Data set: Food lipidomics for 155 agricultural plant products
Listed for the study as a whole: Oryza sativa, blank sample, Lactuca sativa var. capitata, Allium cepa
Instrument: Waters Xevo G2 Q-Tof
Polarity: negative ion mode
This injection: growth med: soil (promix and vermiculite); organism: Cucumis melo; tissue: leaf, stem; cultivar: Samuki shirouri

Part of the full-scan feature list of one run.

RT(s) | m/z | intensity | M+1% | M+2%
326 | 924.6315 | 3.1e2 | - | -
326 | 911.6883 | 2.6e2 | - | -
326 | 106.0417 | 2.0e2 | - | -
326 | 695.4497 | 2.2e2 | - | -
326 | 864.6535 | 6.0e2 | - | -
326 | 1005.5229 | 4.5e2 | - | -
327 | 797.5801 | 5.6e2 | - | -
327 | 486.4671 | 3.8e2 | - | -
327 | 672.5743 | 3.5e2 | - | -
327 | 693.4421 | 6.5e2 | - | -
327 | 909.6819 | 5.2e2 | - | -
327 | 703.5909 | 5.1e2 | - | -
327 | 486.4773 | 4.3e2 | - | -
327 | 802.5596 | 3.4e2 | - | -
327 | 969.5006 | 2.3e2 | - | -
328 | 938.6501 | 6.2e2 | - | -
328 | 101.9350 | 2.8e2 | - | -
328 | 704.5767 | 2.7e2 | - | -
328 | 884.6490 | 4.2e2 | - | -
328 | 928.6334 | 2.6e2 | - | -
328 | 573.4625 | 2.2e2 | - | -
329 | 909.6603 | 4.1e2 | - | -
329 | 573.4496 | 3.4e2 | - | -
329 | 493.4677 | 6.6e2 | 23 | -
329 | 938.6695 | 4.4e2 | - | -
329 | 942.6108 | 2.9e2 | - | -
329 | 322.7158 | 2.0e2 | - | -
330 | 858.6069 | 3.4e2 | - | -
330 | 485.2919 | 3.3e2 | - | -
330 | 1001.7033 | 3.2e2 | - | -
330 | 1050.7206 | 2.2e2 | - | -
330 | 1077.7262 | 6.2e2 | 56 | -
330 | 410.4040 | 6.2e2 | - | -
330 | 857.6129 | 3.3e2 | - | -
330 | 148.0512 | 3.2e2 | - | -
330 | 855.6398 | 2.9e2 | - | -
331 | 695.4598 | 3.3e2 | - | -
331 | 670.4574 | 2.4e2 | - | -
332 | 299.2058 | 2.1e2 | - | -
332 | 694.4427 | 2.0e2 | - | -
